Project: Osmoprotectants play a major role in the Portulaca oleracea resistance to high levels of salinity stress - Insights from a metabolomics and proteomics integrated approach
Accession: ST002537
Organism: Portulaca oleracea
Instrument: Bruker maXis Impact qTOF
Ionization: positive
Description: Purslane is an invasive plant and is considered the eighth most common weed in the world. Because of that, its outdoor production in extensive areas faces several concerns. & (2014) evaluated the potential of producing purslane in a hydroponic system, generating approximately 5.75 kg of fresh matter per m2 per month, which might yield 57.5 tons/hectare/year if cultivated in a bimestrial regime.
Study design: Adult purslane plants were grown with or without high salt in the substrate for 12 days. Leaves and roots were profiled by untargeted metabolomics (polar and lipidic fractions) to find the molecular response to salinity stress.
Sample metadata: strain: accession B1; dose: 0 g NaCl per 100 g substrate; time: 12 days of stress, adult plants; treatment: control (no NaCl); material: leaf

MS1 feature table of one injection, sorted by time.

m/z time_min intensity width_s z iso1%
622.2 1.94 2.1e3 8 - -
159.0 1.97 1.2e3 3 - -
119.1 2.03 1.8e3 8 - -
160.0 2.03 1.3e3 3 - -
103.1 2.03 1.9e3 6 - -
203.0 2.12 1.3e3 5 - -
291.1 2.13 1.8e3 5 - -
142.0 2.14 1.9e3 27 - -
119.1 2.21 1.3e3 5 - -
225.1 2.22 1.5e3 12 - -
330.1 2.27 1.8e3 3 - -
233.1 2.29 1.9e3 5 - -
285.3 2.32 1.6e3 2 - -
119.1 2.33 1.9e3 9 - -
142.0 2.43 1.8e3 7 - -
225.1 2.45 1.3e3 2 - -
231.0 2.47 2.8e3 13 - -
615.0 2.48 2.7e3 10 - -
647.0 2.52 2.6e3 8 - -
395.0 2.53 1.8e3 8 - -
631.0 2.54 2.3e3 9 - -
385.1 2.55 2.8e3 6 - -
630.0 2.55 2.4e3 9 - -
404.0 2.55 2.3e3 5 - -
87.0 2.55 1.9e3 2 - -
158.0 2.56 2.1e3 7 - -
441.0 2.56 2.2e3 9 - -
535.9 2.59 1.5e3 4 - -
292.0 2.60 2.5e3 13 - -
119.1 2.63 1.6e3 5 - -
203.0 2.72 1.1e3 3 - -
169.0 2.74 1.4e3 2 - -
187.0 2.74 2.3e3 7 - -
119.1 2.75 1.5e3 2 - -
243.0 2.77 1.4e3 7 - -
321.1 2.79 1.7e3 5 - -
119.1 2.85 1.6e3 3 - -
285.3 2.90 1.3e3 6 - -
142.0 2.96 1.5e3 13 - -
119.1 2.98 1.7e3 5 - -
142.0 3.01 1.3e3 3 - -
215.0 3.01 1.2e3 3 - -
203.0 3.05 1.1e3 5 - -
142.0 3.15 1.4e3 5 - -
285.3 3.16 1.3e3 5 - -
203.0 3.25 1.4e3 2 - -
142.0 3.32 1.6e3 6 - -
142.0 3.45 1.3e3 3 - -
159.0 3.46 1.3e3 4 - -
119.1 3.51 1.6e3 2 - -
119.1 3.57 1.4e3 5 - -
169.1 3.60 2.4e3 8 - -
132.1 3.61 1.3e3 2 - -
86.1 3.63 2.4e3 7 - -
142.0 3.66 2.1e3 12 - -
225.1 3.71 1.3e3 3 - -
119.1 3.71 1.4e3 2 - -
622.2 3.74 1.4e3 2 - -
119.1 3.80 1.4e3 3 - -
182.1 3.95 1.7e3 2 - -
119.1 4.00 1.9e3 11 - -
103.1 4.05 2.7e3 165 - -
203.0 4.07 1.3e3 2 - -
142.0 4.11 1.8e3 14 - -
225.1 4.19 1.4e3 4 - -
159.0 4.21 1.3e3 3 - -
119.1 4.23 1.7e3 7 - -
142.0 4.24 1.5e3 6 - -
119.1 4.32 1.6e3 8 - -
225.1 4.44 1.1e3 3 - -
142.0 4.53 1.3e3 2 - -
159.0 4.62 1.1e3 3 - -
142.0 4.65 1.4e3 5 - -
119.1 4.69 1.6e3 2 - -
123.1 4.86 2.1e3 2 - -
102.1 4.86 1.9e3 4 - -
102.1 4.89 3.1e3 3 - -
119.1 4.91 1.4e3 5 - -
650.2 4.92 1.7e3 2 - -
102.1 4.96 2.0e3 3 - -
102.1 4.99 1.4e3 2 - -
119.1 5.00 1.5e3 3 - -
307.1 5.02 1.4e3 2 - -
537.1 5.08 1.9e3 5 - -
532.2 5.09 2.5e3 6 - -
103.1 5.10 2.6e3 16 - -
301.1 5.13 1.8e3 2 - -
782.3 5.15 1.5e3 3 - -
102.1 5.19 1.2e3 2 - -
88.1 5.24 2.0e3 4 - -
285.3 5.24 1.2e3 3 - -
650.2 5.24 1.6e3 3 - -
119.1 5.34 1.4e3 4 - -
195.1 5.35 1.8e3 17 - -
704.2 5.38 1.9e3 3 - -
782.3 5.44 1.3e3 3 - -
119.1 5.48 1.7e3 2 - -
102.1 5.49 1.6e3 5 - -
88.1 5.50 1.3e3 2 - -
102.1 5.55 1.3e3 3 - -
87.0 5.62 1.2e3 4 - -
271.1 5.62 1.4e3 1 - -
311.1 5.63 1.4e3 2 - -
252.2 5.67 2.0e3 10 - -
225.1 5.70 2.0e3 27 - -
797.3 5.74 1.3e3 2 - -
163.1 5.76 2.2e3 3 - -
145.0 5.76 1.8e3 2 - -
303.1 5.76 1.8e3 3 - -
195.1 5.85 1.4e3 4 - -
105.0 5.86 1.3e3 4 - -
102.1 5.91 1.7e3 3 - -
222.1 5.93 2.1e3 26 - -
796.3 5.95 2.7e3 4 - -
141.1 5.95 2.8e3 3 - -
163.0 5.96 1.6e3 4 - -
151.1 5.97 1.2e3 2 - -
285.3 5.98 1.4e3 3 - -
105.0 5.98 1.3e3 3 - -
119.1 6.01 1.7e3 5 - -
127.1 6.04 2.0e3 2 - -
102.1 6.05 1.4e3 3 - -
105.0 6.09 1.2e3 3 - -
208.1 6.10 2.3e3 8 - -
87.0 6.13 1.2e3 3 - -
436.1 6.14 2.7e3 3 - -
458.2 6.17 2.1e3 4 - -
326.2 6.18 2.8e3 3 - -
119.1 6.23 1.6e3 9 - -
87.0 6.26 1.3e3 4 - -
285.3 6.29 1.4e3 8 - -
527.1 6.30 1.4e3 2 - -
195.1 6.34 3.0e3 5 - -
220.1 6.34 2.2e3 2 - -
377.1 6.35 1.4e3 2 - -
496.2 6.37 1.6e3 2 - -
119.1 6.38 1.5e3 5 - -
163.0 6.43 2.2e3 4 - -
337.1 6.46 2.8e3 3 - -
330.2 6.48 1.7e3 2 - -
119.1 6.49 1.3e3 4 - -
340.1 6.50 2.3e3 4 - -
370.0 6.51 2.6e3 5 - -
371.0 6.51 1.9e3 4 - -
1002.3 6.52 2.9e3 3 1 82
299.1 6.52 2.0e3 3 - -
179.1 6.52 1.9e3 3 - -
245.1 6.52 1.8e3 3 - -
251.1 6.52 1.5e3 2 - -
332.1 6.53 3.0e3 3 - -
145.0 6.53 2.7e3 5 - -
187.0 6.53 1.2e3 3 - -
221.1 6.54 2.4e3 4 - -
163.1 6.54 1.9e3 3 - -
687.2 6.54 1.8e3 4 - -
87.0 6.55 1.5e3 2 - -
102.1 6.56 2.1e3 55 - -
252.2 6.57 3.0e3 11 - -
225.1 6.57 2.0e3 37 - -
206.0 6.60 2.2e3 3 - -
332.1 6.61 2.2e3 3 - -
119.1 6.65 1.8e3 22 - -
474.2 6.78 1.7e3 2 - -
345.1 6.79 2.7e3 3 - -
105.0 6.79 1.2e3 1 - -
433.1 6.80 3.0e3 4 - -
87.0 6.81 2.0e3 18 - -
163.0 6.84 2.1e3 2 - -
365.1 6.84 1.6e3 3 - -
225.1 6.84 1.4e3 16 - -
181.0 6.85 2.4e3 3 - -
360.1 6.85 1.7e3 2 - -
105.0 6.85 1.5e3 2 - -
147.0 6.87 2.0e3 4 - -
321.1 6.87 1.9e3 2 - -
339.2 6.87 1.8e3 3 - -
146.1 6.90 1.7e3 2 - -
163.0 6.94 1.4e3 2 - -
119.1 6.94 1.4e3 6 - -
285.3 6.94 1.2e3 3 - -
345.1 6.98 2.2e3 3 - -
339.1 6.98 2.1e3 3 - -
572.2 6.98 1.5e3 5 - -
375.1 6.99 1.9e3 3 - -
433.1 6.99 2.1e3 3 - -
365.1 7.00 1.8e3 2 - -
163.0 7.00 1.5e3 4 - -
181.0 7.02 2.5e3 4 - -
105.0 7.02 1.4e3 8 - -
368.1 7.03 2.3e3 3 - -
324.1 7.04 2.2e3 3 - -
844.3 7.06 1.5e3 3 - -
225.1 7.10 1.7e3 4 - -
119.1 7.12 1.7e3 21 - -
492.2 7.13 1.4e3 1 - -
815.3 7.14 2.5e3 3 - -
491.2 7.14 1.8e3 4 - -
105.0 7.14 1.5e3 4 - -
195.1 7.16 1.9e3 3 - -
223.1 7.17 1.4e3 4 - -
379.1 7.18 1.9e3 6 - -
195.1 7.18 2.0e3 6 - -
177.1 7.20 1.5e3 3 - -
225.1 7.30 1.6e3 16 - -
304.1 7.33 2.2e3 3 - -
420.1 7.33 1.9e3 2 - -
463.2 7.34 1.1e3 2 - -
181.0 7.36 2.6e3 3 - -
360.1 7.37 2.5e3 4 - -
208.1 7.37 2.2e3 5 - -
105.0 7.38 1.7e3 6 - -
420.2 7.38 1.5e3 2 - -
193.1 7.40 2.1e3 3 - -
425.2 7.40 1.7e3 2 - -
96.5 7.40 1.3e3 3 - -
439.2 7.41 1.7e3 3 - -
285.3 7.41 1.3e3 5 - -
327.2 7.43 2.8e3 3 - -
355.1 7.43 1.7e3 3 - -
163.0 7.45 2.2e3 6 - -
96.0 7.45 1.8e3 2 - -
344.1 7.45 2.0e3 4 - -
105.0 7.45 1.4e3 7 - -
165.1 7.46 1.2e3 1 - -
335.1 7.46 1.6e3 3 - -
209.1 7.46 1.5e3 2 - -
225.1 7.48 1.5e3 6 - -
211.1 7.52 2.6e3 3 - -
721.2 7.53 2.3e3 3 - -
305.1 7.53 2.2e3 3 - -
738.3 7.55 2.0e3 2 - -
411.2 7.56 1.5e3 2 - -
225.1 7.56 1.4e3 3 - -
119.1 7.58 1.8e3 9 - -
105.0 7.58 1.8e3 8 - -
520.1 7.62 1.9e3 3 - -
147.0 7.63 2.5e3 4 - -
411.2 7.63 1.2e3 2 - -
990.3 7.67 2.7e3 4 1 69
371.2 7.67 2.1e3 3 - -
735.2 7.68 1.8e3 2 - -
212.1 7.68 1.5e3 2 - -
180.1 7.68 2.0e3 3 - -
504.2 7.69 1.8e3 2 - -
410.0 7.69 1.7e3 3 - -
209.1 7.71 1.4e3 4 - -
427.1 7.72 2.1e3 5 - -
119.1 7.72 1.7e3 7 - -
407.2 7.74 1.6e3 3 - -
404.2 7.74 2.1e3 3 - -
207.1 7.76 2.2e3 3 - -
828.3 7.77 2.5e3 4 - -
181.0 7.78 2.3e3 4 - -
96.0 7.79 1.8e3 2 - -
119.1 7.80 1.2e3 2 - -
483.1 7.86 1.7e3 2 - -
409.2 7.87 1.7e3 7 - -
207.1 7.88 2.7e3 3 - -
487.1 7.91 1.4e3 2 - -
641.2 7.92 2.3e3 3 - -
658.2 7.92 2.1e3 3 - -
105.0 7.92 2.1e3 4 - -
688.2 7.96 2.0e3 2 - -
434.2 7.97 2.6e3 4 - -
375.1 7.98 1.6e3 3 - -
844.2 7.99 3.0e3 3 - -
191.1 8.02 1.7e3 3 - -
411.2 8.02 1.5e3 5 - -
520.1 8.04 2.2e3 2 - -
534.2 8.09 2.5e3 3 - -
1004.3 8.09 2.5e3 4 - -
119.1 8.11 2.0e3 21 - -
103.1 8.15 2.4e3 227 - -
105.0 8.18 1.4e3 6 - -
96.0 8.18 2.1e3 7 - -
339.1 8.19 1.3e3 4 - -
285.3 8.21 1.0e3 3 - -
96.0 8.23 1.5e3 2 - -
888.3 8.27 1.9e3 2 - -
96.0 8.28 1.1e3 2 - -
842.2 8.31 1.8e3 3 - -
615.2 8.33 1.3e3 2 - -
269.1 8.34 2.1e3 3 - -
273.1 8.34 1.8e3 4 - -
325.1 8.35 2.9e3 3 - -
251.1 8.35 2.7e3 4 - -
285.3 8.35 1.4e3 3 - -
349.1 8.36 1.4e3 2 - -
355.2 8.37 1.3e3 2 - -
177.1 8.38 2.4e3 6 - -
389.1 8.38 1.6e3 3 - -
974.3 8.39 2.7e3 3 - -
501.2 8.40 2.8e3 3 - -
96.0 8.41 1.8e3 4 - -
147.0 8.43 1.7e3 3 - -
859.2 8.43 1.8e3 2 - -
119.1 8.44 1.8e3 7 - -
504.1 8.48 2.3e3 6 - -
119.1 8.48 1.6e3 3 - -
610.3 8.50 1.4e3 2 - -
238.0 8.52 1.6e3 3 - -
96.0 8.52 1.7e3 15 - -
105.0 8.54 1.3e3 5 - -
219.1 8.54 1.5e3 2 - -
237.1 8.55 1.9e3 3 - -
369.1 8.60 2.3e3 3 - -
534.2 8.63 2.3e3 3 - -
241.1 8.64 2.4e3 3 - -
223.1 8.64 1.7e3 2 - -
379.1 8.67 1.8e3 2 - -
96.5 8.68 1.3e3 3 - -
864.2 8.69 2.8e3 4 - -
902.3 8.69 2.4e3 4 - -
610.3 8.71 1.8e3 4 - -
97.0 8.73 1.6e3 2 - -
894.2 8.77 1.7e3 2 - -
249.1 8.77 2.1e3 5 - -
600.3 8.78 2.3e3 4 - -
165.1 8.82 1.4e3 2 - -
818.4 8.82 3.0e3 3 1 55
167.1 8.82 2.2e3 3 - -
123.1 8.82 2.1e3 2 - -
119.1 8.82 1.7e3 18 - -
455.1 8.82 1.5e3 3 - -
823.3 8.83 2.3e3 2 - -
454.1 8.83 1.6e3 2 - -
439.1 8.83 3.1e3 3 - -
105.0 8.88 2.1e3 15 - -
96.0 8.90 1.9e3 3 - -
231.0 8.95 1.8e3 3 - -
354.2 8.95 2.9e3 4 - -
249.1 8.95 1.9e3 4 - -
359.1 8.96 1.8e3 3 - -
225.1 8.97 1.7e3 36 - -
342.2 8.98 1.8e3 3 - -
695.3 8.99 1.8e3 3 - -
119.1 9.02 1.7e3 14 - -
177.1 9.02 1.2e3 5 - -
97.0 9.05 1.5e3 7 - -
448.2 9.06 2.2e3 4 - -
453.2 9.08 2.3e3 3 - -
742.3 9.08 1.6e3 2 - -
505.2 9.08 1.3e3 2 - -
105.0 9.13 1.3e3 3 - -
725.3 9.14 2.7e3 5 1 51
378.2 9.14 1.9e3 4 - -
397.1 9.14 1.8e3 3 - -
274.2 9.15 1.9e3 3 - -
413.1 9.15 1.4e3 3 - -
357.1 9.16 2.2e3 4 - -
693.3 9.18 2.4e3 5 - -
269.1 9.19 2.8e3 4 - -
453.2 9.19 1.6e3 4 - -
695.3 9.22 2.7e3 5 - -
209.2 9.25 1.2e3 2 - -
203.0 9.26 1.3e3 2 - -
105.0 9.27 1.9e3 3 - -
842.3 9.27 1.2e3 2 - -
393.1 9.28 2.5e3 3 - -
409.1 9.28 1.4e3 2 - -
746.3 9.30 2.0e3 9 - -
97.0 9.35 1.6e3 2 - -
371.1 9.36 1.6e3 2 - -
366.2 9.36 2.3e3 4 - -
695.3 9.37 1.4e3 3 - -
693.3 9.38 1.8e3 9 - -
225.1 9.39 1.7e3 18 - -
97.0 9.41 1.4e3 4 - -
225.1 9.47 1.5e3 2 - -
119.1 9.49 1.8e3 12 - -
96.5 9.50 1.4e3 3 - -
450.2 9.53 2.1e3 2 - -
142.0 9.54 1.4e3 5 - -
455.2 9.54 2.8e3 4 - -
225.1 9.54 1.7e3 10 - -
235.1 9.54 1.6e3 2 - -
253.1 9.55 3.0e3 4 - -
98.5 9.55 1.7e3 4 - -
677.3 9.60 2.5e3 5 - -
748.3 9.60 2.0e3 2 - -
538.2 9.61 2.2e3 2 - -
746.3 9.65 1.2e3 4 - -
709.3 9.66 2.8e3 4 1 64
105.0 9.71 1.4e3 4 - -
97.0 9.72 1.8e3 14 - -
149.0 9.72 1.8e3 16 - -
337.1 9.73 2.1e3 4 - -
142.0 9.73 1.5e3 8 - -
538.2 9.75 2.1e3 4 - -
679.3 9.75 1.2e3 2 - -
285.3 9.79 1.2e3 3 - -
383.2 9.82 2.1e3 4 - -
419.2 9.82 1.8e3 2 - -
153.1 9.83 1.4e3 3 - -
725.3 9.84 2.0e3 4 - -
97.0 9.84 1.8e3 7 - -
98.5 9.86 1.6e3 13 - -
119.1 9.87 1.7e3 24 - -
324.2 9.88 2.2e3 3 - -
142.0 9.92 2.1e3 16 - -
